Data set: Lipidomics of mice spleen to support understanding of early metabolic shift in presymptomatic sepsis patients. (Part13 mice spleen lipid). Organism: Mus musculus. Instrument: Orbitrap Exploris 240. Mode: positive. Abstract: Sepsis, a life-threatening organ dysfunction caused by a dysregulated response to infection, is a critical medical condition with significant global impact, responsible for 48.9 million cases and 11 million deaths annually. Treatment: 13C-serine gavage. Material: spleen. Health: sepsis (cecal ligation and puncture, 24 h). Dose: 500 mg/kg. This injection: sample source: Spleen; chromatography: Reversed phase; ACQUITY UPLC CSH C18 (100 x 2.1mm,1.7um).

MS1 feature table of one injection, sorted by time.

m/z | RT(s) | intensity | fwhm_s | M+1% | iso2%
728.231 | 377 | 2.9e5 | 7 | 64 | -
763.322 | 377 | 1.7e5 | 9 | - | -
707.169 | 378 | 1.1e6 | 7 | 58 | 48
758.276 | 378 | 4.3e5 | 7 | 74 | -
579.106 | 378 | 3.7e5 | 7 | 58 | 39
563.074 | 379 | 4.5e5 | 6 | 37 | 40
890.575 | 379 | 2.8e5 | 5 | - | -
282.905 | 379 | 2.5e5 | 61 | - | -
728.536 | 379 | 2.3e5 | 7 | - | -
735.243 | 379 | 2.2e5 | 6 | - | -
729.122 | 380 | 1.8e5 | 5 | - | -
864.228 | 381 | 1.0e6 | 6 | 86 | 75
912.197 | 381 | 8.9e5 | 7 | 87 | 74
740.547 | 381 | 8.5e5 | 7 | 47 | 15
681.471 | 381 | 6.1e5 | 7 | 44 | -
820.173 | 381 | 5.7e5 | 6 | 83 | 45
804.551 | 381 | 5.7e5 | 7 | 56 | -
940.229 | 381 | 3.9e5 | 5 | 81 | 78
739.526 | 381 | 2.8e5 | 5 | - | -
841.154 | 381 | 2.7e5 | 7 | - | -
879.242 | 381 | 2.6e5 | 3 | 67 | -
801.162 | 381 | 2.5e5 | 6 | 81 | 64
842.154 | 381 | 2.4e5 | 7 | - | -
843.153 | 381 | 2.2e5 | 5 | 52 | -
762.821 | 381 | 2.1e5 | 3 | - | -
726.530 | 381 | 1.5e6 | 6 | 52 | -
768.552 | 381 | 1.3e6 | 7 | 50 | 17
819.172 | 381 | 6.2e5 | 7 | - | -
968.260 | 381 | 3.7e5 | 7 | 67 | 62
857.128 | 381 | 2.6e5 | 7 | 79 | 72
810.601 | 381 | 2.0e5 | 8 | - | -
866.522 | 381 | 1.7e5 | 5 | - | -
628.192 | 382 | 2.8e5 | 5 | 48 | 44
986.216 | 382 | 2.4e5 | 12 | 86 | 80
786.528 | 382 | 2.3e5 | 9 | 56 | -
810.529 | 382 | 1.8e5 | 12 | - | -
714.507 | 385 | 2.3e5 | 7 | 49 | -
450.431 | 386 | 6.8e5 | 6 | 29 | -
856.585 | 386 | 4.8e5 | 9 | 69 | 20
522.150 | 387 | 1.2e6 | 6 | 46 | 29
892.257 | 388 | 3.4e5 | 6 | 75 | 85
654.247 | 388 | 3.1e5 | 7 | 63 | 34
788.232 | 388 | 1.9e5 | 5 | - | -
789.233 | 388 | 1.7e5 | 4 | 76 | -
760.200 | 389 | 8.7e5 | 6 | 73 | 60
560.903 | 389 | 2.7e5 | 7 | 75 | -
888.595 | 390 | 1.7e5 | 5 | - | -
629.218 | 390 | 3.8e5 | 9 | 40 | -
593.158 | 390 | 2.6e5 | 6 | 54 | -
670.241 | 391 | 3.5e5 | 10 | 57 | 36
786.502 | 391 | 2.9e5 | 5 | - | -
238.099 | 391 | 1.9e5 | 20 | - | -
804.490 | 391 | 1.7e5 | 59 | - | -
749.257 | 392 | 3.2e5 | 9 | - | -
774.253 | 392 | 2.1e5 | 7 | - | -
514.395 | 392 | 1.9e5 | 22 | - | -
651.145 | 392 | 1.5e6 | 7 | - | -
716.229 | 392 | 8.9e5 | 7 | 72 | 57
475.003 | 392 | 6.7e5 | 5 | - | -
769.140 | 392 | 5.6e5 | 5 | 64 | 42
496.421 | 392 | 2.0e5 | 33 | - | -
746.221 | 392 | 1.8e5 | 7 | - | -
555.177 | 392 | 1.7e5 | 12 | - | -
563.074 | 393 | 1.6e6 | 7 | 44 | 34
758.276 | 393 | 1.6e6 | 7 | 77 | 58
652.146 | 393 | 1.0e6 | 7 | - | -
579.106 | 393 | 9.8e5 | 8 | - | -
580.106 | 393 | 6.4e5 | 7 | - | -
612.163 | 393 | 3.1e5 | 8 | 61 | -
779.232 | 393 | 2.0e5 | 32 | 95 | -
775.253 | 393 | 2.0e5 | 6 | - | -
728.230 | 394 | 1.1e6 | 8 | 73 | -
655.195 | 394 | 5.3e5 | 7 | 68 | 54
871.570 | 394 | 3.4e5 | 10 | 51 | -
684.203 | 394 | 2.7e5 | 9 | - | -
558.422 | 394 | 2.0e5 | 10 | - | -
653.145 | 394 | 7.0e5 | 7 | 53 | 21
376.395 | 394 | 6.1e5 | 4 | 19 | -
581.104 | 394 | 4.6e5 | 7 | - | -
712.165 | 394 | 3.5e5 | 6 | - | -
476.004 | 394 | 2.8e5 | 7 | - | -
566.073 | 394 | 2.8e5 | 6 | - | -
477.001 | 394 | 2.4e5 | 5 | - | -
473.377 | 394 | 2.1e5 | 7 | - | -
727.234 | 394 | 2.1e5 | 6 | - | -
220.935 | 394 | 1.8e5 | 3 | - | -
791.121 | 394 | 1.8e5 | 6 | - | -
523.097 | 394 | 1.7e5 | 7 | - | -
845.120 | 394 | 1.7e5 | 6 | - | -
792.576 | 395 | 4.7e5 | 9 | 55 | -
775.549 | 395 | 2.8e5 | 10 | - | -
786.527 | 395 | 2.7e5 | 7 | - | -
459.362 | 395 | 2.0e5 | 8 | - | -
700.427 | 395 | 1.9e5 | 13 | - | -
361.366 | 395 | 1.7e5 | 13 | - | -
798.527 | 396 | 1.2e6 | 6 | 57 | 22
738.507 | 396 | 8.6e5 | 7 | 51 | -
814.538 | 396 | 7.0e5 | 7 | 49 | 20
768.551 | 396 | 4.4e5 | 8 | - | -
569.541 | 396 | 2.5e5 | 5 | - | -
596.223 | 396 | 2.4e5 | 60 | - | -
339.289 | 396 | 2.0e5 | 12 | - | -
426.343 | 396 | 1.9e5 | 10 | - | -
848.516 | 396 | 1.7e5 | 39 | - | -
722.511 | 396 | 5.5e5 | 6 | 61 | -
812.544 | 396 | 4.7e5 | 7 | 59 | -
916.194 | 396 | 3.1e5 | 20 | - | -
780.510 | 396 | 2.9e5 | 8 | - | -
843.595 | 396 | 1.9e5 | 7 | - | -
502.293 | 396 | 1.6e5 | 8 | - | -
730.538 | 397 | 1.8e6 | 7 | 46 | 15
912.197 | 397 | 1.2e6 | 22 | - | -
913.197 | 397 | 1.1e6 | 22 | 80 | -
836.543 | 397 | 1.1e6 | 6 | 45 | 21
776.520 | 397 | 4.6e5 | 5 | - | -
772.550 | 397 | 4.5e5 | 7 | - | -
741.558 | 397 | 3.7e5 | 5 | - | -
719.542 | 397 | 3.0e5 | 6 | - | -
778.536 | 397 | 2.8e5 | 9 | - | -
786.604 | 397 | 2.3e5 | 4 | - | -
718.580 | 397 | 2.2e5 | 5 | - | -
789.528 | 397 | 1.8e5 | 9 | - | -
706.539 | 398 | 7.8e5 | 6 | 48 | -
940.228 | 398 | 3.7e5 | 5 | - | -
769.555 | 398 | 3.1e5 | 5 | - | -
660.493 | 398 | 3.0e5 | 7 | - | -
976.290 | 398 | 2.8e5 | 2 | - | -
966.258 | 398 | 2.4e5 | 3 | - | -
810.529 | 398 | 2.2e5 | 11 | - | -
659.491 | 398 | 4.1e5 | 7 | 110 | -
746.513 | 398 | 3.8e5 | 8 | 43 | -
214.918 | 398 | 3.4e5 | 9 | - | -
422.762 | 398 | 3.0e5 | 4 | 48 | -
338.342 | 398 | 1.9e5 | 6 | - | -
858.601 | 399 | 1.0e6 | 7 | 53 | 21
718.538 | 399 | 5.4e5 | 8 | - | -
842.591 | 399 | 2.3e5 | 7 | - | -
371.264 | 400 | 1.8e6 | 4 | 44 | -
762.507 | 400 | 1.3e6 | 6 | 49 | -
716.559 | 400 | 6.3e5 | 8 | 47 | -
798.567 | 400 | 5.5e5 | 7 | 48 | -
714.506 | 400 | 4.2e5 | 8 | 47 | -
824.543 | 400 | 3.6e5 | 7 | 58 | -
752.522 | 400 | 3.4e5 | 8 | 74 | -
909.548 | 400 | 2.4e5 | 5 | - | -
391.778 | 400 | 2.3e5 | 4 | - | -
987.218 | 400 | 2.0e5 | 7 | 83 | -
748.526 | 400 | 1.9e5 | 5 | - | -
696.497 | 400 | 5.2e5 | 6 | - | -
1001.268 | 400 | 4.0e5 | 5 | - | -
331.248 | 400 | 3.5e5 | 9 | - | -
806.669 | 400 | 3.4e5 | 3 | - | -
770.531 | 400 | 2.0e5 | 5 | - | -
557.348 | 400 | 1.8e5 | 8 | - | -
904.591 | 401 | 1.3e6 | 6 | 71 | 21
730.030 | 401 | 5.1e5 | 3 | 64 | 37
887.564 | 401 | 2.7e5 | 6 | 79 | -
755.555 | 401 | 2.2e5 | 10 | - | -
439.997 | 401 | 2.0e5 | 7 | - | -
804.554 | 401 | 1.9e5 | 10 | - | -
627.535 | 401 | 1.9e5 | 7 | - | -
440.358 | 401 | 1.9e5 | 53 | - | -
232.928 | 401 | 1.9e5 | 14 | - | -
722.549 | 402 | 1.3e6 | 4 | 124 | -
780.554 | 402 | 6.6e5 | 7 | 44 | -
203.086 | 402 | 5.6e5 | 16 | - | -
1002.267 | 402 | 5.3e5 | 5 | 37 | -
792.583 | 402 | 2.1e5 | 10 | - | -
892.540 | 402 | 2.1e5 | 49 | - | -
777.580 | 402 | 2.1e5 | 4 | - | -
986.217 | 402 | 2.0e5 | 7 | - | -
906.312 | 402 | 2.0e5 | 16 | 82 | -
1067.340 | 402 | 2.0e5 | 4 | - | -
787.527 | 402 | 7.0e5 | 8 | 45 | -
371.241 | 402 | 4.9e5 | 13 | - | -
697.499 | 402 | 2.7e5 | 6 | - | -
236.168 | 402 | 2.5e5 | 22 | - | -
413.241 | 402 | 2.2e5 | 6 | - | -
344.228 | 402 | 2.0e5 | 36 | - | -
760.463 | 402 | 1.7e5 | 41 | - | -
1406.143 | 403 | 6.5e5 | 4 | 98 | 42
911.565 | 403 | 4.3e5 | 5 | - | -
1000.270 | 403 | 3.7e5 | 6 | - | -
651.535 | 403 | 3.3e5 | 4 | 44 | -
802.491 | 403 | 2.9e5 | 7 | 67 | -
841.526 | 403 | 2.9e5 | 7 | 56 | -
685.566 | 403 | 2.5e5 | 4 | 53 | -
855.514 | 403 | 2.4e5 | 7 | - | -
386.378 | 403 | 1.9e5 | 9 | - | -
933.546 | 403 | 1.7e5 | 7 | - | -
793.545 | 405 | 2.4e5 | 10 | - | -
912.567 | 405 | 2.2e5 | 7 | - | -
801.162 | 405 | 2.1e5 | 7 | - | -
616.463 | 405 | 1.9e5 | 61 | - | -
836.199 | 406 | 1.2e6 | 6 | 79 | 57
741.527 | 406 | 9.7e5 | 10 | 44 | 19
864.230 | 406 | 5.5e5 | 6 | 86 | 69
892.258 | 406 | 2.7e5 | 7 | 89 | 87
802.162 | 406 | 2.4e5 | 5 | 42 | -
640.232 | 406 | 9.2e5 | 6 | 53 | 34
844.525 | 406 | 7.0e5 | 7 | 57 | -
520.225 | 406 | 3.0e5 | 6 | 43 | -
878.242 | 406 | 1.8e5 | 5 | 88 | -
740.522 | 408 | 1.2e6 | 9 | - | -
790.577 | 408 | 4.1e5 | 9 | 55 | -
890.524 | 408 | 3.5e5 | 8 | 60 | -
958.510 | 408 | 2.1e5 | 7 | - | -
896.539 | 408 | 2.0e5 | 6 | 54 | -
764.560 | 408 | 1.8e5 | 11 | - | -
864.624 | 408 | 2.2e5 | 7 | 71 | 27
422.762 | 409 | 2.7e5 | 7 | 41 | -
810.587 | 410 | 9.9e5 | 9 | 21 | -
910.218 | 410 | 3.2e5 | 16 | - | -
941.229 | 410 | 5.9e5 | 10 | 80 | 52
728.520 | 411 | 7.1e5 | 10 | - | -
770.570 | 411 | 5.0e5 | 11 | 49 | -
772.528 | 412 | 1.4e6 | 7 | 48 | 16
940.228 | 412 | 6.1e5 | 14 | - | -
911.218 | 412 | 2.9e5 | 16 | - | -
954.245 | 412 | 2.7e5 | 10 | 88 | 78
968.259 | 412 | 5.6e5 | 9 | 86 | 82
915.196 | 412 | 5.4e5 | 13 | - | -
729.524 | 414 | 3.2e5 | 9 | - | -
1165.138 | 415 | 1.7e5 | 7 | 91 | 64
760.200 | 416 | 4.4e5 | 7 | 64 | 52
812.544 | 418 | 4.4e5 | 8 | 55 | 26
760.628 | 419 | 2.7e5 | 8 | 55 | -
986.216 | 419 | 4.3e5 | 10 | 82 | 78
737.641 | 419 | 3.0e5 | 7 | - | -
1042.279 | 420 | 2.0e5 | 9 | 100 | 91
854.569 | 421 | 4.1e5 | 10 | 48 | 18
790.538 | 421 | 3.2e5 | 9 | 49 | -
858.525 | 421 | 7.0e5 | 8 | 56 | 20
874.492 | 422 | 4.1e5 | 9 | 59 | 23
896.474 | 422 | 2.3e5 | 9 | 54 | -
880.508 | 422 | 1.7e5 | 11 | 61 | -
736.511 | 423 | 2.5e5 | 8 | - | -
686.219 | 423 | 8.7e5 | 10 | 71 | 49
729.590 | 425 | 6.7e5 | 9 | 45 | 14
526.483 | 427 | 4.0e5 | 7 | 36 | -
599.572 | 427 | 2.9e5 | 7 | 36 | -
767.573 | 428 | 2.4e5 | 7 | - | -
548.465 | 428 | 1.9e5 | 6 | - | -
775.290 | 429 | 9.2e5 | 7 | 47 | -
771.273 | 429 | 2.9e5 | 7 | - | -
629.195 | 429 | 2.3e5 | 41 | - | -
274.274 | 429 | 2.2e5 | 30 | - | -
758.277 | 429 | 2.1e5 | 7 | - | -
800.322 | 429 | 1.2e6 | 7 | 72 | -
765.192 | 429 | 4.0e5 | 5 | 65 | 53
816.506 | 429 | 2.9e5 | 10 | 65 | -
355.070 | 429 | 2.8e5 | 9 | - | -
732.640 | 429 | 2.8e5 | 7 | - | -
759.278 | 429 | 2.0e5 | 5 | - | -
667.176 | 430 | 1.1e6 | 7 | 64 | 54
786.312 | 430 | 8.4e5 | 7 | 61 | 60
299.062 | 430 | 3.5e5 | 10 | - | -
785.285 | 430 | 3.4e5 | 7 | - | -
429.089 | 430 | 3.0e5 | 7 | - | -
736.568 | 430 | 2.5e5 | 10 | - | -
790.247 | 431 | 6.8e5 | 7 | 74 | 60
430.090 | 431 | 2.0e5 | 3 | - | -
816.265 | 431 | 1.9e5 | 7 | 64 | -
758.224 | 431 | 1.7e5 | 8 | - | -
766.574 | 431 | 3.4e5 | 16 | - | -
359.029 | 431 | 1.9e5 | 6 | - | -
609.326 | 431 | 1.8e5 | 7 | - | -
750.217 | 431 | 1.7e5 | 6 | - | -
760.199 | 432 | 1.4e6 | 8 | 68 | 56
836.199 | 432 | 4.7e5 | 10 | 81 | 64
749.215 | 432 | 1.9e5 | 5 | - | -
818.278 | 433 | 2.0e5 | 14 | 68 | -
519.138 | 433 | 1.6e5 | 7 | - | -
738.508 | 433 | 3.9e5 | 7 | - | -
884.614 | 433 | 2.8e5 | 6 | - | -
912.203 | 433 | 2.4e5 | 4 | - | -
541.162 | 433 | 2.0e5 | 3 | - | -
969.260 | 433 | 1.7e5 | 5 | - | -
931.530 | 434 | 4.1e5 | 5 | 56 | -
913.202 | 434 | 2.4e5 | 3 | - | -
908.604 | 434 | 2.3e5 | 5 | - | -
910.218 | 434 | 2.2e5 | 4 | - | -
454.462 | 435 | 3.9e5 | 6 | - | -
438.379 | 435 | 2.6e5 | 60 | - | -
225.132 | 435 | 1.9e5 | 5 | - | -
925.514 | 435 | 1.2e6 | 7 | 62 | -
540.162 | 435 | 4.3e5 | 8 | - | -
756.549 | 435 | 3.6e5 | 10 | - | -
368.425 | 436 | 2.2e5 | 65 | - | -
855.661 | 437 | 6.0e5 | 8 | - | -
203.086 | 437 | 1.2e6 | 8 | - | -
762.530 | 437 | 1.0e6 | 9 | 38 | -
1185.344 | 437 | 8.9e5 | 4 | - | -
783.451 | 437 | 7.2e5 | 7 | - | -
841.624 | 437 | 6.0e5 | 10 | - | -
1193.826 | 437 | 5.3e5 | 6 | - | -
742.577 | 437 | 5.0e5 | 8 | - | -
960.651 | 437 | 4.6e5 | 7 | - | -
1000.266 | 437 | 3.5e5 | 3 | - | -
805.051 | 438 | 1.0e6 | 7 | - | -
793.558 | 438 | 7.3e5 | 7 | 110 | -
770.511 | 438 | 6.8e5 | 12 | - | -
840.625 | 438 | 5.6e5 | 10 | - | -
227.452 | 438 | 3.9e5 | 5 | - | -
934.512 | 438 | 3.8e5 | 12 | - | -
932.620 | 439 | 7.0e5 | 7 | - | -
1218.325 | 439 | 7.0e5 | 5 | 82 | -
931.610 | 439 | 5.8e5 | 10 | - | -
1184.333 | 439 | 5.0e5 | 6 | 129 | -
836.036 | 439 | 3.9e5 | 6 | - | -
484.384 | 439 | 2.9e5 | 9 | - | -
866.525 | 439 | 1.4e6 | 8 | 51 | -
801.545 | 439 | 1.2e6 | 6 | 77 | -
755.537 | 439 | 1.2e6 | 12 | - | -
410.761 | 439 | 9.6e5 | 7 | 68 | -
786.505 | 439 | 9.4e5 | 8 | 64 | -
872.539 | 439 | 9.2e5 | 8 | 53 | -
941.546 | 439 | 7.0e5 | 6 | - | -
1192.828 | 439 | 6.5e5 | 5 | 73 | -
889.526 | 439 | 6.2e5 | 8 | - | -
765.480 | 439 | 4.0e5 | 8 | - | -
389.397 | 439 | 3.9e5 | 10 | - | -
482.405 | 439 | 3.0e5 | 87 | - | -
274.274 | 439 | 2.4e5 | 22 | - | -
966.529 | 440 | 4.1e5 | 7 | - | -
1185.843 | 440 | 3.8e5 | 5 | - | -
935.514 | 440 | 3.4e5 | 4 | - | -
930.609 | 440 | 8.9e5 | 10 | - | -
802.547 | 440 | 6.3e5 | 7 | - | -
862.508 | 440 | 5.7e5 | 5 | - | -
771.515 | 440 | 4.7e5 | 16 | - | -
862.290 | 441 | 3.7e5 | 4 | - | -
805.603 | 441 | 2.7e5 | 3 | - | -
938.533 | 442 | 4.8e5 | 8 | - | -
475.741 | 442 | 2.3e5 | 4 | - | -
768.591 | 442 | 1.2e6 | 9 | 60 | -
802.474 | 442 | 3.3e5 | 3 | - | -
361.366 | 442 | 1.7e5 | 9 | - | -
722.513 | 443 | 7.0e5 | 10 | 55 | -
856.581 | 443 | 2.9e5 | 5 | - | -
452.394 | 443 | 1.9e5 | 11 | - | -
884.616 | 444 | 2.5e5 | 4 | - | -
476.307 | 444 | 1.8e5 | 9 | - | -
730.534 | 444 | 1.7e5 | 3 | - | -
228.105 | 445 | 1.8e5 | 7 | - | -
680.481 | 446 | 3.5e5 | 7 | - | -
540.535 | 446 | 1.1e6 | 6 | 43 | -
659.528 | 447 | 5.6e5 | 7 | 59 | -
586.439 | 447 | 4.0e5 | 7 | 44 | -
681.485 | 448 | 2.0e5 | 5 | - | -
885.258 | 449 | 4.8e5 | 7 | - | -
754.574 | 449 | 3.1e5 | 11 | 61 | -
760.462 | 449 | 1.9e5 | 4 | - | -
881.594 | 450 | 5.4e5 | 8 | - | -
893.258 | 450 | 3.2e5 | 8 | - | -
556.442 | 450 | 2.3e5 | 14 | - | -
236.168 | 450 | 2.3e5 | 12 | - | -
708.601 | 450 | 2.2e5 | 5 | - | -
282.905 | 450 | 1.8e5 | 9 | - | -
821.264 | 450 | 1.8e5 | 3 | - | -
960.526 | 450 | 1.7e5 | 6 | - | -
873.160 | 450 | 1.5e6 | 8 | 73 | 69
767.564 | 450 | 6.9e5 | 9 | - | -
577.519 | 450 | 5.3e5 | 9 | - | -
892.538 | 450 | 4.5e5 | 15 | - | -
703.214 | 450 | 3.6e5 | 22 | - | -
857.184 | 451 | 1.3e6 | 7 | 87 | 87
558.486 | 451 | 7.1e5 | 6 | 45 | -
819.263 | 451 | 5.4e5 | 7 | - | -
821.184 | 451 | 5.2e5 | 5 | - | -
892.260 | 451 | 3.0e5 | 5 | - | -
866.642 | 451 | 2.6e5 | 4 | - | -
690.216 | 451 | 2.0e5 | 7 | - | -
572.436 | 451 | 1.9e5 | 4 | - | -
837.200 | 452 | 1.8e6 | 7 | 76 | 41
536.504 | 452 | 1.5e6 | 7 | 39 | -
880.590 | 452 | 1.1e6 | 7 | - | -
518.493 | 452 | 8.5e5 | 7 | 34 | -
864.230 | 452 | 7.1e5 | 5 | 87 | 71
878.244 | 452 | 7.0e5 | 8 | 73 | -
727.572 | 452 | 4.3e5 | 8 | 60 | -
877.156 | 452 | 3.7e5 | 6 | - | -
820.584 | 452 | 3.7e5 | 6 | - | -
574.460 | 452 | 3.0e5 | 4 | - | -
609.593 | 452 | 2.9e5 | 5 | - | -
789.234 | 452 | 2.8e5 | 7 | - | -
863.564 | 452 | 2.7e5 | 7 | - | -
898.554 | 452 | 2.1e5 | 6 | - | -
836.198 | 452 | 1.9e6 | 7 | - | -
686.219 | 452 | 1.7e6 | 9 | 62 | 49
766.563 | 452 | 1.3e6 | 8 | - | -
774.545 | 452 | 4.6e5 | 7 | - | -
788.541 | 452 | 3.6e5 | 9 | - | -
863.625 | 452 | 2.7e5 | 9 | - | -
578.523 | 452 | 2.1e5 | 9 | - | -
846.540 | 453 | 1.5e6 | 8 | 49 | -
834.529 | 453 | 7.7e5 | 9 | 49 | -
738.528 | 453 | 7.4e5 | 7 | 50 | -
818.606 | 453 | 6.1e5 | 10 | 41 | -
912.199 | 453 | 4.1e5 | 5 | 59 | -
